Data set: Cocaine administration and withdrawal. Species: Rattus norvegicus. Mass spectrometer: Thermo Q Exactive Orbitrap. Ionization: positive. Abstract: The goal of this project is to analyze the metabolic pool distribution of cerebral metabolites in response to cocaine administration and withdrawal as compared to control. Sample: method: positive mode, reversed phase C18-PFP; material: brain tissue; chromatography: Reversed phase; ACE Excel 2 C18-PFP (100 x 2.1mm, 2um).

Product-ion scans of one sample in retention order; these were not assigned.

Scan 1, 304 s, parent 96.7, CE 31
55.1[1.00]
68.2[0.38]
69.1[0.57]
79.1[0.69]

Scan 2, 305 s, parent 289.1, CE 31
100.2[0.03]
118.2[0.11]
144.2[0.09]
243.2[0.03]
270.2[1.00]
271.2[0.24]

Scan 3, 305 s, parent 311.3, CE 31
137.8[0.05]
177.0[0.05]
209.6[0.05]
211.2[0.07]
216.3[0.06]
222.4[0.07]
223.2[0.10]
237.0[0.07]
244.5[0.05]
251.1[0.21]
253.3[0.14]
257.1[0.07]
275.2[0.06]
278.4[0.22]
279.1[0.10]
292.3[0.11]
293.1[0.49]
294.4[0.14]
295.1[0.10]
297.0[0.06]
307.3[0.07]
311.4[1.00]

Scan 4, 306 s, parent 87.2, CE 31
55.1[0.79]
57.1[0.09]
69.1[1.00]
87.1[0.02]

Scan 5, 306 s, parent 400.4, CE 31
123.1[0.03]
144.1[0.04]
238.5[0.04]
239.1[0.25]
240.2[0.03]
257.3[0.02]
341.2[1.00]
342.3[0.17]
367.3[0.02]

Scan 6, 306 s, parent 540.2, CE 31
282.6[0.23]
307.9[0.21]
344.0[0.21]
424.4[0.20]
465.3[0.24]
481.4[0.34]
482.4[0.20]
492.9[0.57]
495.1[0.33]
503.3[0.24]
504.1[0.22]
507.3[1.00]
508.4[0.50]
517.8[0.27]
519.0[0.24]
521.4[0.82]
522.1[0.85]
522.8[0.26]
523.5[0.30]
524.5[0.24]
525.7[0.33]
527.9[0.37]

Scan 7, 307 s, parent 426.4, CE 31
139.1[0.14]
149.2[0.21]
157.0[0.19]
163.2[0.22]
167.2[0.19]
177.2[0.13]
191.2[0.17]
195.2[0.16]
227.1[0.18]
241.2[0.24]
247.3[0.66]
255.2[0.32]
265.2[0.81]
266.2[0.15]
269.1[0.38]
279.1[0.14]
283.2[0.43]
297.2[0.39]
311.1[0.37]
325.3[0.15]
367.1[1.00]
368.2[0.16]

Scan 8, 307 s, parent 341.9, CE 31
309.1[0.04]
310.2[0.04]
323.2[0.04]
325.0[1.00]

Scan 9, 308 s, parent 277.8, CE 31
171.1[0.10]
201.1[0.49]
203.2[0.11]
217.1[0.11]
219.2[0.24]
221.1[0.23]
231.0[0.18]
233.1[0.11]
234.1[0.14]
235.2[0.57]
236.2[0.09]
241.2[0.26]
244.2[0.11]
245.0[0.87]
246.0[0.19]
247.0[0.17]
249.0[0.17]
259.1[1.00]
260.2[0.48]
261.0[0.13]
262.3[0.09]
263.0[0.10]

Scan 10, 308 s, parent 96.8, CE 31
55.0[0.62]
67.1[0.04]
69.0[1.00]
79.2[0.18]

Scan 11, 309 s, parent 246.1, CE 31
156.0[0.06]
171.0[0.04]
175.2[0.06]
184.7[0.04]
187.0[0.05]
190.1[0.04]
191.2[0.04]
199.1[0.17]
200.0[0.08]
201.1[0.12]
203.1[0.17]
213.0[0.16]
214.2[0.14]
215.1[0.13]
217.1[0.10]
219.0[0.04]
227.1[0.23]
228.2[0.29]
229.2[1.00]
230.2[0.04]
232.2[0.06]
237.6[0.13]

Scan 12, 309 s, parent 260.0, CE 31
94.2[0.13]
111.1[0.05]
146.2[0.10]
149.2[0.08]
158.2[0.09]
167.1[0.30]
175.1[0.09]
176.1[0.04]
185.1[1.00]
186.1[0.18]
199.1[0.05]
201.3[0.04]
204.0[0.95]
213.0[0.06]
227.0[0.17]
228.1[0.05]
229.0[0.04]
241.1[0.30]
242.2[0.11]
243.2[0.06]
244.6[0.05]
260.3[0.04]

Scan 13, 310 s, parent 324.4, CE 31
100.1[0.38]
113.1[0.10]
128.2[0.06]
220.2[0.05]
221.3[0.11]
235.2[0.07]
239.2[0.05]
243.3[0.06]
244.3[0.07]
258.3[0.07]
259.3[0.04]
261.2[0.08]
262.3[0.08]
277.3[0.04]
278.4[0.05]
280.2[0.12]
286.3[0.07]
287.3[0.25]
288.4[0.24]
305.5[0.39]
306.4[1.00]
307.3[0.16]

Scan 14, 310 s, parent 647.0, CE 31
308.4[0.16]
323.1[0.23]
324.3[0.25]
341.0[0.17]
349.2[0.13]
465.0[0.14]
492.4[1.00]
497.2[0.15]
538.4[0.13]
559.4[0.38]
560.4[0.15]
571.6[0.12]
572.6[0.11]
601.4[0.15]
602.3[0.32]
613.3[0.33]
615.5[0.28]
616.6[0.14]
628.1[0.36]
629.3[0.31]
632.5[0.14]
637.8[0.16]

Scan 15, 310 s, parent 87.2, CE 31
55.1[1.00]
57.1[0.12]
69.2[0.74]

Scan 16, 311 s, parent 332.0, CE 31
297.2[1.00]

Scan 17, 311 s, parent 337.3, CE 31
127.1[0.07]
177.2[0.07]
197.0[0.09]
263.3[0.89]
264.1[0.11]
280.1[0.09]
281.1[0.07]
286.8[0.11]
290.2[0.13]
291.2[0.16]
300.0[0.08]
304.1[0.27]
305.1[0.57]
306.3[0.18]
307.2[0.14]
308.2[0.10]
319.2[1.00]
320.3[0.14]
322.0[0.17]
322.9[0.09]
328.4[0.10]
337.3[0.15]

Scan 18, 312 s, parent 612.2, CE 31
355.0[0.33]
356.1[0.21]
357.1[0.30]
431.5[0.20]
467.0[0.15]
497.2[0.18]
523.0[0.15]
551.3[0.13]
565.3[1.00]
566.3[0.33]
567.4[0.20]
568.6[0.21]
576.3[0.15]
578.8[0.27]
579.5[0.21]
580.6[0.46]
592.7[0.26]
593.8[0.40]
594.6[0.17]
595.2[0.68]
599.6[0.20]
603.5[0.13]

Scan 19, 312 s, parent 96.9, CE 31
55.1[1.00]
67.1[0.08]
68.1[0.07]
69.1[0.70]
79.1[0.21]
87.2[0.07]
97.1[0.10]

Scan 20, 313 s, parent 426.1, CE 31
153.1[0.05]
154.1[0.04]
355.2[0.22]
365.2[0.03]
373.2[1.00]
379.1[0.04]
381.0[0.07]
382.1[0.02]
383.1[0.03]
389.3[0.03]
390.4[0.05]
391.1[0.17]
393.1[0.08]
394.1[0.03]
395.3[0.03]
407.3[0.08]
408.2[0.04]
409.2[0.04]

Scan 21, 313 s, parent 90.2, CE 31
58.1[0.03]
60.5[0.03]
61.4[0.22]
62.1[0.39]
72.1[1.00]
73.1[0.08]
90.2[0.06]

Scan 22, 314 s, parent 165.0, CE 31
132.0[0.10]
133.1[1.00]
134.0[0.03]

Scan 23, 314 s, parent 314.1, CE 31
91.1[0.08]
149.1[0.31]
179.2[0.66]
204.8[1.00]
205.9[0.11]
211.1[0.07]
237.7[0.09]
239.2[0.12]
253.2[0.07]
257.2[0.10]
267.1[0.18]
268.2[0.10]
269.0[0.10]
270.6[0.07]
281.1[0.73]
282.3[0.17]
283.1[0.14]
284.9[0.35]
295.1[0.56]
296.3[0.22]
297.2[0.14]
298.9[0.10]

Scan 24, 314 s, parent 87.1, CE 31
55.1[1.00]
57.2[0.09]
69.1[0.78]

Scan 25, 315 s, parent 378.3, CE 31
144.9[0.27]
216.6[0.16]
288.3[0.05]
289.0[0.29]
360.9[1.00]

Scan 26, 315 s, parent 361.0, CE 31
217.2[0.31]
259.1[0.15]
260.6[0.14]
262.2[0.20]
271.9[0.13]
279.5[0.32]
290.1[0.17]
305.3[0.13]
306.2[0.29]
315.7[0.21]
318.0[0.55]
328.3[0.15]
332.3[0.18]
333.3[0.23]
338.0[0.37]
340.1[0.20]
341.1[0.28]
342.4[0.36]
343.4[0.30]
344.1[0.30]
347.0[0.16]
361.3[1.00]

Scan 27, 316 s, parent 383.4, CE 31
178.9[0.06]
181.2[0.07]
206.9[0.04]
237.3[0.14]
255.2[0.12]
257.2[0.08]
291.1[0.07]
292.2[0.15]
294.2[0.10]
301.3[0.09]
302.5[0.04]
308.5[0.05]
311.2[0.22]
320.1[0.06]
328.0[0.17]
337.3[0.15]
339.3[0.04]
351.1[0.30]
352.4[0.10]
364.0[0.12]
365.1[0.67]
383.3[1.00]

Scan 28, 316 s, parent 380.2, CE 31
144.4[0.02]
145.1[0.09]
146.0[0.06]
216.7[0.07]
217.7[0.06]
289.2[0.09]
290.0[0.18]
361.9[1.00]
362.9[0.06]

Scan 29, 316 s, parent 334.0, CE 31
213.1[0.14]
222.7[0.18]
245.2[0.20]
261.0[0.13]
273.3[0.24]
275.2[0.16]
277.2[0.26]
279.1[0.21]
287.1[0.53]
288.2[0.18]
290.0[0.71]
290.7[0.19]
300.5[0.16]
301.2[0.37]
302.2[0.30]
303.2[0.26]
305.0[0.67]
315.2[1.00]
316.2[0.17]
317.1[0.14]
319.2[0.16]
334.2[0.21]

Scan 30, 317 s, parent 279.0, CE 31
149.1[0.26]
204.8[1.00]

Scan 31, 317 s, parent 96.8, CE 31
55.2[0.87]
67.2[0.13]
69.1[1.00]
79.1[0.76]
97.2[0.19]

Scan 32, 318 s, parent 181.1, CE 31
116.1[0.07]
132.2[0.03]
133.2[0.62]
134.2[1.00]
135.1[0.21]
149.0[0.04]
161.1[0.02]
162.1[0.03]
163.1[0.06]

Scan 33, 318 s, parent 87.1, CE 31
55.1[1.00]
57.2[0.09]
69.1[0.64]

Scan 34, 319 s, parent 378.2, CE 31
145.0[0.27]
216.6[0.17]
288.9[0.36]
359.3[0.03]
360.9[1.00]

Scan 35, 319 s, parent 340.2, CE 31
147.2[0.02]
189.2[0.10]
203.2[0.04]
213.2[0.22]
231.2[1.00]
249.2[0.07]
305.3[0.20]
323.2[0.62]

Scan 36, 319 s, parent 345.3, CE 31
144.0[0.05]
241.3[0.11]
255.1[0.08]
259.2[0.05]
271.1[0.06]
283.8[0.06]
285.1[0.11]
295.3[0.05]
298.3[0.34]
299.3[0.17]
301.2[0.05]
308.5[0.06]
309.3[0.08]
312.4[0.26]
313.2[1.00]
314.2[0.20]
317.1[0.08]
326.4[0.37]
327.2[0.83]
328.2[0.20]
330.4[0.06]
336.7[0.10]

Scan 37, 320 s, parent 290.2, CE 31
181.1[0.03]
182.0[0.02]
213.3[0.02]
215.0[0.04]
228.1[0.03]
229.1[0.04]
233.1[0.02]
243.0[0.04]
244.0[0.04]
245.0[0.02]
247.1[0.03]
254.7[0.03]
255.3[0.12]
257.1[0.05]
258.1[0.02]
259.1[0.03]
261.2[0.04]
270.6[0.02]
271.3[0.10]
272.3[0.20]
273.1[1.00]

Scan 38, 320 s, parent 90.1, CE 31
57.6[0.02]
61.0[0.12]
62.0[0.55]
72.0[1.00]
73.2[0.15]

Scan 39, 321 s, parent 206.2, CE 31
174.0[0.03]
191.1[1.00]

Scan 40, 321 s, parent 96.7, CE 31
55.1[1.00]
66.9[0.09]
68.3[0.17]
69.2[0.38]
79.1[0.17]

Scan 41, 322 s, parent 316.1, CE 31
159.0[0.09]
187.1[0.11]
203.1[1.00]
204.1[0.08]
240.9[0.12]
244.6[0.08]
255.2[0.12]
257.1[0.14]
259.3[0.09]
269.2[0.14]
271.2[0.15]
283.1[0.31]
284.0[0.08]
285.1[0.21]
286.2[0.08]
287.1[0.11]
289.1[0.12]
297.1[0.45]
298.1[0.25]
299.2[0.10]
300.0[0.10]
300.9[0.10]

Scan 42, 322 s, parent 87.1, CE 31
55.1[1.00]
57.1[0.07]
69.1[0.63]
87.1[0.02]

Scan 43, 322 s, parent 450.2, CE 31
144.5[0.05]
145.1[0.16]
216.2[0.05]
216.8[0.09]
288.4[0.06]
289.1[0.36]
360.3[0.03]
361.1[0.06]
433.0[1.00]

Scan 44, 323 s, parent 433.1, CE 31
144.1[0.21]
144.9[1.00]
216.5[0.31]
217.2[0.27]
282.2[0.24]
288.8[0.44]
290.8[0.18]
312.3[0.34]
335.7[0.21]
357.3[0.24]
358.1[0.19]
372.9[0.45]
383.3[0.25]
390.9[0.51]
396.5[0.28]
400.5[0.38]
401.4[0.41]
405.1[0.48]
415.4[0.17]
417.4[0.20]
423.7[0.21]
433.2[0.36]

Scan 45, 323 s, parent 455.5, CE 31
145.3[0.06]
146.1[0.09]
215.3[0.04]
238.2[0.17]
290.6[0.43]
312.6[0.04]
324.6[0.04]
383.4[0.05]
384.5[0.19]
391.4[0.18]
394.2[0.10]
422.4[0.04]
437.0[1.00]
437.6[0.19]
438.4[0.12]
455.6[0.33]

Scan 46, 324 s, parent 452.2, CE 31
145.0[0.11]
146.1[0.05]
216.6[0.08]
217.7[0.06]
289.0[0.13]
289.9[0.20]
311.4[0.05]
360.9[0.02]
362.0[0.06]
433.4[0.12]
434.0[1.00]
435.1[0.07]

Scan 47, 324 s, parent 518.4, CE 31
184.1[0.32]
500.3[1.00]
501.3[0.04]

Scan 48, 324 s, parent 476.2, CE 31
243.2[0.06]
261.3[0.05]
335.3[0.65]
415.2[0.09]
458.1[1.00]

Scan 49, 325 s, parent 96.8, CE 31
55.1[1.00]
67.2[0.18]
68.0[0.49]
69.2[0.96]
79.1[0.17]
96.9[0.15]

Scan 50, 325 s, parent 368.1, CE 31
163.1[0.02]
175.1[0.03]
241.2[0.19]
259.3[0.32]
333.3[0.12]
351.2[1.00]

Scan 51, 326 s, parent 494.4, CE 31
184.1[0.36]
476.3[1.00]
477.5[0.03]

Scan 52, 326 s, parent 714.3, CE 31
473.0[0.36]
528.9[1.00]
584.2[0.05]
584.9[0.51]

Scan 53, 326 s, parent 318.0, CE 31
231.1[0.30]
257.1[0.74]
259.1[0.27]
261.3[0.43]
267.2[0.42]
269.2[0.39]
271.2[0.28]
273.2[0.24]
274.9[0.31]
283.3[1.00]
285.0[0.70]
286.3[0.24]
287.2[0.68]
289.3[0.60]
290.0[0.26]
291.0[0.22]
299.1[0.55]
300.3[0.51]
301.2[0.67]
302.3[0.25]
304.0[0.23]
318.3[0.27]

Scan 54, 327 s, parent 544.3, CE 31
184.1[0.27]
526.3[1.00]

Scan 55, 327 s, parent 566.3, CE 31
507.3[1.00]
508.3[0.04]

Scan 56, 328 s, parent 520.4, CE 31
184.2[0.33]
391.3[0.02]
502.4[1.00]
503.3[0.04]

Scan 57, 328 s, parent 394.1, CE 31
149.2[0.04]
161.2[0.04]
171.2[0.02]
173.2[0.02]
175.2[0.04]
185.2[0.02]
187.2[0.04]
189.1[0.02]
199.3[0.02]
201.2[0.12]
211.2[0.02]
243.3[0.03]
257.2[0.07]
267.3[0.51]
285.2[0.72]
359.3[0.08]
377.3[1.00]

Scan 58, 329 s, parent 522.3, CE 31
216.8[0.14]
288.3[0.03]
288.9[0.42]
360.8[0.15]
433.0[0.09]
503.5[0.02]
505.0[1.00]

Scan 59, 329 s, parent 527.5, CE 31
218.0[0.13]
256.3[0.05]
265.2[0.05]
273.7[0.17]
285.2[0.03]
286.7[0.16]
289.5[0.09]
291.9[0.11]
327.3[0.10]
358.5[0.07]
406.8[0.09]
439.3[0.10]
455.6[0.03]
481.2[0.54]
499.5[0.12]
509.2[1.00]
510.4[0.42]
527.2[0.71]

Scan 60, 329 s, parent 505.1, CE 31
223.1[0.54]
272.7[0.80]
296.3[0.29]
297.0[0.39]
309.5[0.47]
316.8[0.44]
363.3[0.27]
374.6[0.40]
391.5[0.37]
414.3[0.68]
430.4[0.58]
443.7[0.48]
448.2[0.35]
454.1[0.29]
459.5[0.27]
461.6[0.60]
463.4[0.39]
473.3[0.97]
474.4[0.50]
475.1[0.40]
488.2[1.00]
489.8[0.60]

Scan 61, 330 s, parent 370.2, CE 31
243.3[0.12]
261.2[0.43]
335.3[0.17]
353.2[1.00]

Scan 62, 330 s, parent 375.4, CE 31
164.3[0.49]
208.1[0.99]
209.3[0.16]
249.2[1.00]
260.0[0.59]
271.1[0.18]
300.3[0.13]
315.4[0.65]
317.2[0.22]
318.1[0.38]
323.5[0.23]
327.5[0.30]
331.3[0.19]
343.1[0.56]
347.6[0.67]
356.3[0.48]
357.3[0.96]
358.6[0.46]

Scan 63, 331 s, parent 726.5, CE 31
357.3[0.24]
373.2[0.16]
449.2[0.12]
509.4[0.13]
650.3[0.13]
651.7[0.12]
653.4[0.16]
659.3[0.16]
662.1[0.14]
667.3[0.12]
669.9[0.18]
677.6[0.12]
681.3[0.45]
683.4[0.14]
693.3[1.00]
694.2[0.33]
695.6[0.25]
705.4[0.27]
707.3[0.34]
708.4[0.72]
709.5[0.24]
710.8[0.12]
